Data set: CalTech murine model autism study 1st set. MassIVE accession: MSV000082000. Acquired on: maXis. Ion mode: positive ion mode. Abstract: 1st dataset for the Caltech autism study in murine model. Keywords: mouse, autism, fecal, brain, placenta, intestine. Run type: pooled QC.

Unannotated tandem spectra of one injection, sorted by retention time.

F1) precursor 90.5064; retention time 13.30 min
78.998 [25]
83.996 [8]
87.004 [47]
88.004 [100]
89.001 [10]

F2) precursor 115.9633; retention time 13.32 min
74.936 [20]
91.963 [1]
92.947 [20]
95.948 [1]
98.957 [1]
101.033 [2]
102.940 [4]
106.960 [2]
115.963 [100]

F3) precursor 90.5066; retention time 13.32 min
77.998 [12]
78.999 [15]
79.017 [5]
82.996 [7]
87.004 [100]
88.004 [96]
88.025 [5]
89.002 [11]

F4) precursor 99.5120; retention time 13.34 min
77.999 [8]
78.997 [15]
87.003 [41]
88.004 [68]
96.010 [14]
97.010 [100]
98.002 [20]

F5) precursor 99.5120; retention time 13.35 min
76.999 [5]
77.999 [16]
81.961 [4]
83.995 [9]
87.004 [100]
88.003 [59]
89.000 [7]
89.018 [4]
96.009 [26]
97.009 [75]
98.004 [24]

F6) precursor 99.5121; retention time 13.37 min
74.930 [6]
78.003 [15]
78.998 [25]
87.003 [100]
88.004 [91]
88.022 [18]
89.071 [5]
90.012 [6]
92.950 [13]
96.009 [62]
97.010 [90]
97.898 [10]

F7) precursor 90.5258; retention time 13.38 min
77.998 [20]
79.001 [9]
79.016 [11]
86.016 [5]
87.004 [100]
88.005 [38]
88.023 [26]

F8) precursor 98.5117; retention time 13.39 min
77.971 [9]
77.998 [15]
79.000 [8]
82.996 [5]
85.999 [8]
86.982 [9]
87.003 [75]
88.003 [15]
89.010 [7]
90.950 [6]
95.008 [9]
96.010 [100]
97.012 [41]

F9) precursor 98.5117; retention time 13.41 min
77.999 [13]
86.005 [10]
87.003 [100]
88.021 [4]
90.949 [8]
96.010 [64]
97.011 [22]

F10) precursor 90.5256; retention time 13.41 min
77.999 [17]
79.018 [8]
87.004 [100]
88.004 [22]
88.023 [13]

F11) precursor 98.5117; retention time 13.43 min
77.999 [23]
86.004 [24]
87.003 [100]
87.977 [6]
88.004 [35]
89.002 [6]
90.948 [11]
95.005 [9]
95.979 [7]
96.008 [79]
97.009 [19]

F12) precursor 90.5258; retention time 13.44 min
77.998 [17]
78.999 [4]
79.019 [7]
82.996 [4]
87.004 [100]
88.004 [14]
88.024 [7]

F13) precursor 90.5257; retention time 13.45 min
77.999 [13]
87.003 [100]
88.004 [7]

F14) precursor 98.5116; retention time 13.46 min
77.999 [9]
86.004 [14]
87.004 [100]
88.006 [7]
96.008 [52]
97.007 [6]

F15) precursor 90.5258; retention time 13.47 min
77.999 [11]
87.004 [100]
88.023 [8]

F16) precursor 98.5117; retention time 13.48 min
77.999 [22]
82.997 [6]
86.007 [8]
87.004 [100]
88.004 [11]
90.946 [4]
95.011 [5]
96.009 [72]
97.010 [9]

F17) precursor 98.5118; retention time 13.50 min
77.999 [12]
87.004 [100]
90.949 [5]
95.011 [6]
96.010 [48]
97.009 [5]

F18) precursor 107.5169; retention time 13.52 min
75.991 [84]
86.041 [100]
90.024 [78]
93.019 [86]
95.012 [95]
97.952 [43]

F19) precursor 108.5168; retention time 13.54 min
77.001 [7]
77.999 [18]
82.996 [6]
86.006 [28]
87.004 [100]
95.012 [12]
96.008 [36]
98.016 [4]
99.948 [8]

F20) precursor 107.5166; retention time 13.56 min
77.002 [48]
86.006 [76]
86.980 [19]
88.952 [24]
89.951 [26]
90.901 [24]
93.021 [100]
95.010 [33]
95.027 [39]
96.006 [15]
96.888 [15]
97.029 [26]
98.071 [43]
98.949 [21]
104.012 [30]

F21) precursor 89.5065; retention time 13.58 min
77.999 [17]
86.006 [7]
87.004 [100]

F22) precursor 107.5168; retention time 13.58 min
79.020 [27]
86.007 [26]
87.001 [37]
90.905 [19]
93.021 [31]
95.011 [100]
97.957 [53]
97.987 [22]

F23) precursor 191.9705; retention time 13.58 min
80.925 [13]
111.985 [11]
113.961 [23]
132.956 [56]
148.972 [14]
149.961 [18]
150.937 [26]
150.967 [45]
155.971 [16]
155.998 [11]
158.960 [11]
159.081 [17]
159.965 [17]
165.962 [12]
167.952 [14]
167.982 [17]
168.944 [43]
169.981 [17]
173.962 [40]
173.983 [12]
174.975 [24]
191.972 [100]

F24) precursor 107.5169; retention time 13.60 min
84.013 [26]
85.010 [23]
86.007 [100]
93.021 [20]
97.008 [19]
97.952 [88]
97.984 [33]
104.996 [17]
105.030 [40]

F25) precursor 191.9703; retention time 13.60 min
98.975 [24]
109.956 [15]
130.976 [24]
131.974 [33]
132.958 [100]
142.953 [33]
146.981 [15]
149.938 [30]
149.964 [26]
150.935 [27]
150.968 [21]
156.012 [23]
158.960 [15]
164.981 [27]
167.957 [23]
168.949 [84]
169.947 [19]
173.961 [40]
173.984 [19]
185.979 [19]
187.959 [15]
191.972 [99]

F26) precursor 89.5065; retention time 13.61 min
77.998 [15]
82.996 [4]
86.006 [9]
87.004 [100]

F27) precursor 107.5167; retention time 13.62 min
82.961 [29]
86.005 [37]
90.895 [33]
93.020 [37]
95.012 [39]
96.940 [40]
97.950 [41]
97.974 [40]
104.022 [100]

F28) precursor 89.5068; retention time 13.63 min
77.998 [14]
86.006 [9]
87.004 [100]

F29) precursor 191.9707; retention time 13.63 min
131.928 [11]
131.973 [39]
132.958 [66]
133.958 [16]
142.951 [21]
144.023 [15]
148.970 [23]
149.939 [16]
149.962 [25]
150.936 [76]
150.967 [50]
152.935 [22]
155.970 [24]
159.965 [11]
164.983 [23]
167.966 [14]
167.991 [13]
168.946 [100]
173.960 [71]
178.970 [13]
186.956 [24]
191.968 [93]

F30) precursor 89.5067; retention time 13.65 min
77.998 [21]
86.006 [9]
87.004 [100]

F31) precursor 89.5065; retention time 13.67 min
77.998 [19]
86.006 [8]
87.004 [100]

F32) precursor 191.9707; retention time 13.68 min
114.957 [11]
128.956 [10]
129.000 [11]
131.970 [12]
132.957 [78]
135.045 [16]
142.953 [17]
146.997 [12]
149.971 [13]
149.990 [9]
150.934 [30]
150.968 [22]
152.936 [14]
159.970 [13]
167.967 [28]
168.945 [33]
173.961 [52]
173.982 [26]
174.978 [21]
185.985 [22]
188.003 [9]
191.973 [100]

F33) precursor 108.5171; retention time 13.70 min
77.002 [4]
77.998 [9]
82.997 [4]
86.007 [47]
87.004 [100]
90.947 [7]
93.105 [4]
95.010 [7]
96.009 [33]
98.015 [4]
99.015 [5]
99.948 [4]
105.999 [4]

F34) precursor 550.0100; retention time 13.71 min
115.959 [47]
133.971 [20]
185.952 [12]
202.973 [11]
250.906 [12]
302.834 [11]
351.855 [11]
386.178 [14]
402.897 [13]
420.874 [12]
434.457 [11]
448.805 [11]
470.916 [11]
525.988 [21]
526.502 [14]
526.928 [12]
526.995 [100]
527.491 [31]
527.990 [27]
537.007 [13]
538.496 [15]
539.003 [21]

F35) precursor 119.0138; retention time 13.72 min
76.931 [9]
90.901 [9]
94.940 [9]
96.010 [17]
97.014 [10]
99.009 [14]
100.063 [17]
103.957 [12]
107.016 [24]
108.015 [100]
108.912 [11]
111.963 [11]
112.971 [9]
113.958 [19]
114.966 [11]
115.003 [11]

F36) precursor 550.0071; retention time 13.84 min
115.959 [14]
133.969 [11]
518.006 [4]
525.993 [8]
526.911 [5]
526.993 [100]
527.500 [20]
527.991 [9]
528.500 [6]
538.495 [8]
539.002 [6]

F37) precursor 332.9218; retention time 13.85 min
130.967 [15]
172.860 [16]
186.877 [23]
188.873 [15]
202.887 [16]
204.889 [33]
205.900 [25]
206.870 [16]
218.863 [29]
218.906 [20]
222.896 [21]
238.918 [19]
240.906 [20]
245.887 [19]
255.903 [16]
281.912 [51]
291.891 [20]
308.895 [35]
309.903 [100]
310.915 [15]
320.985 [23]
329.863 [15]

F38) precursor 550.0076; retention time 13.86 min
115.960 [13]
133.971 [14]
136.974 [4]
159.974 [4]
205.962 [6]
299.930 [5]
316.808 [4]
319.937 [7]
321.923 [4]
347.872 [4]
398.388 [4]
426.794 [6]
427.198 [5]
482.483 [5]
486.335 [6]
525.994 [8]
526.202 [4]
526.992 [100]
527.500 [25]
528.485 [5]
531.725 [4]
538.492 [10]

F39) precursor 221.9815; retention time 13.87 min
96.970 [13]
97.965 [15]
113.963 [22]
136.951 [13]
139.963 [17]
140.001 [32]
141.959 [100]
142.960 [12]
154.979 [12]
159.966 [95]
160.019 [11]
174.987 [16]
175.981 [27]
176.023 [12]
180.968 [19]
180.994 [11]
181.010 [15]
182.988 [38]
188.979 [14]
198.968 [12]
202.971 [11]
221.985 [20]

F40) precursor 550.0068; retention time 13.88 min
115.956 [13]
133.971 [14]
470.988 [5]
487.105 [5]
517.996 [5]
525.998 [5]
526.993 [100]
527.491 [25]
527.992 [6]
528.493 [4]
538.494 [15]
539.504 [5]

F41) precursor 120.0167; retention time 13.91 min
78.995 [8]
84.959 [6]
89.962 [6]
90.909 [8]
91.905 [4]
97.016 [21]
97.952 [8]
99.013 [14]
106.018 [10]
108.015 [100]
109.035 [11]
111.968 [8]
112.980 [13]
113.963 [21]
115.942 [4]
117.017 [8]
118.012 [11]
120.014 [8]

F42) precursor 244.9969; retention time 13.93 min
109.100 [12]
115.980 [12]
117.996 [12]
128.951 [13]
131.953 [19]
135.968 [12]
143.998 [12]
149.962 [19]
150.974 [15]
156.977 [19]
158.978 [48]
163.970 [14]
169.907 [19]
175.979 [100]
176.987 [60]
179.971 [12]
193.988 [51]
195.022 [12]
202.975 [31]
204.977 [33]
214.886 [13]
221.981 [79]

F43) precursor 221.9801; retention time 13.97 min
87.044 [12]
113.968 [21]
115.943 [11]
139.964 [26]
140.973 [15]
141.956 [28]
143.961 [11]
149.136 [14]
157.977 [16]
158.014 [13]
158.972 [11]
159.967 [100]
160.962 [20]
164.956 [20]
174.990 [14]
176.022 [13]
182.982 [51]
189.982 [15]
195.042 [10]
198.958 [15]
208.959 [14]
215.034 [15]

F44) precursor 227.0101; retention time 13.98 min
98.974 [37]
113.963 [80]
116.985 [15]
119.974 [18]
123.978 [15]
131.975 [35]
140.004 [100]
144.955 [14]
144.993 [13]
145.928 [21]
145.947 [13]
158.011 [50]
162.992 [26]
167.973 [20]
168.987 [15]
176.020 [16]
181.948 [18]
185.981 [47]
186.954 [33]
203.999 [41]
204.024 [16]
204.977 [19]

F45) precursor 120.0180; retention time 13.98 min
77.997 [7]
90.904 [4]
90.941 [5]
99.011 [17]
101.022 [4]
107.011 [4]
108.015 [100]
109.017 [10]
111.967 [7]
112.983 [8]
113.962 [22]
114.958 [9]
118.015 [7]
120.015 [12]

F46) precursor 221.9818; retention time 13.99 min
95.091 [16]
95.971 [26]
97.966 [11]
98.973 [15]
113.961 [14]
139.963 [37]
140.008 [13]
140.958 [18]
141.959 [100]
157.974 [19]
159.968 [48]
161.967 [12]
163.096 [13]
176.983 [14]
178.978 [24]
182.986 [45]
183.980 [12]
184.945 [16]
196.013 [11]
198.972 [18]
199.996 [14]
201.930 [14]

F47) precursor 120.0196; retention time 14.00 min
79.943 [7]
96.007 [6]
96.994 [5]
101.947 [7]
102.013 [8]
108.015 [100]
109.014 [19]
111.969 [17]
112.981 [12]
113.960 [50]

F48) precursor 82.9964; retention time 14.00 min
77.997 [94]
79.500 [62]
79.520 [100]

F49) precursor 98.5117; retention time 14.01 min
77.999 [16]
86.004 [4]
87.003 [100]
96.010 [48]

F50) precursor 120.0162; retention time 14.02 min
78.928 [9]
89.961 [7]
90.903 [6]
96.008 [7]
97.015 [12]
97.135 [5]
99.009 [36]
108.015 [100]
109.016 [20]
111.965 [24]
112.979 [8]
113.963 [22]
114.026 [12]
117.016 [9]
118.013 [10]
118.023 [11]

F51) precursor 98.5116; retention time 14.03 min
77.999 [22]
87.004 [100]
88.006 [6]
96.008 [53]

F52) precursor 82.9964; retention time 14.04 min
77.016 [93]
77.997 [50]
79.518 [100]

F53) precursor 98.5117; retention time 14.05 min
78.000 [16]
86.006 [7]
87.003 [100]
88.003 [6]
96.009 [59]

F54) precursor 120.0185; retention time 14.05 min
79.946 [17]
85.007 [20]
89.961 [32]
90.905 [15]
97.017 [15]
99.959 [20]
108.015 [100]
110.026 [20]
111.971 [17]
112.946 [18]
112.979 [46]
113.964 [70]
114.954 [13]
117.014 [51]
118.021 [18]

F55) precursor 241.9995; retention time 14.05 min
98.975 [52]
118.941 [36]
136.953 [15]
139.993 [17]
141.956 [17]
155.966 [15]
156.976 [23]
158.012 [43]
158.995 [33]
159.946 [93]
159.971 [25]
173.985 [30]
177.007 [30]
177.954 [88]
177.979 [26]
195.018 [48]
195.965 [38]
200.971 [100]
201.983 [15]
210.002 [14]
218.026 [13]
218.983 [45]

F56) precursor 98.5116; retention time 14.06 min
77.999 [20]
86.007 [15]
87.004 [100]
90.948 [4]
95.012 [5]
96.009 [41]

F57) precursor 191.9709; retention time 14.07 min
87.961 [8]
99.110 [11]
113.964 [11]
126.973 [10]
132.957 [77]
142.951 [7]
149.956 [7]
150.934 [12]
150.967 [31]
154.969 [7]
155.974 [9]
157.963 [7]
158.938 [20]
159.984 [9]
164.983 [9]
168.981 [23]
173.960 [13]
174.143 [7]
174.968 [14]
178.989 [10]
180.960 [7]
191.972 [100]

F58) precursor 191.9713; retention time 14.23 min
111.969 [5]
113.025 [10]
128.934 [6]
129.001 [6]
131.009 [7]
132.956 [35]
133.967 [9]
136.967 [5]
142.953 [18]
144.960 [7]
146.029 [6]
148.989 [5]
150.967 [44]
158.937 [7]
167.945 [6]
167.967 [10]
167.987 [7]
168.944 [22]
168.983 [6]
173.959 [30]
173.986 [7]
191.969 [100]

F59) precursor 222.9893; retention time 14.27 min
77.036 [10]
97.969 [37]
113.966 [10]
120.983 [11]
131.976 [10]
139.975 [12]
141.956 [50]
158.972 [17]
159.970 [100]
160.971 [14]
161.950 [10]
161.976 [17]
175.973 [11]
177.980 [16]
178.124 [15]
181.989 [18]
182.982 [48]
188.125 [10]
200.967 [18]
201.127 [14]
204.954 [13]
208.962 [10]

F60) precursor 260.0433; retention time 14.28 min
98.979 [14]
99.972 [15]
116.987 [21]
132.961 [22]
134.958 [14]
157.972 [22]
157.991 [12]
158.996 [50]
167.061 [11]
176.022 [22]
176.983 [18]
177.009 [51]
192.008 [24]
195.022 [100]
198.909 [15]
199.001 [12]
204.068 [14]
212.889 [13]
219.020 [20]
235.995 [17]
237.032 [30]
240.966 [19]

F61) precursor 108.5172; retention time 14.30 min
77.000 [13]
78.000 [14]
86.006 [15]
87.004 [100]
88.007 [13]
90.902 [17]
91.868 [12]
96.006 [10]
96.057 [18]
98.014 [19]
105.014 [15]

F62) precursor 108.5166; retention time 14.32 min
77.998 [13]
86.004 [17]
87.003 [100]
95.010 [31]
96.008 [25]
98.011 [11]
100.955 [13]

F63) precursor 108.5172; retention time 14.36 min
77.998 [73]
82.000 [59]
86.006 [66]
87.007 [55]
95.010 [61]
96.007 [100]
97.990 [52]
105.024 [82]
105.957 [36]
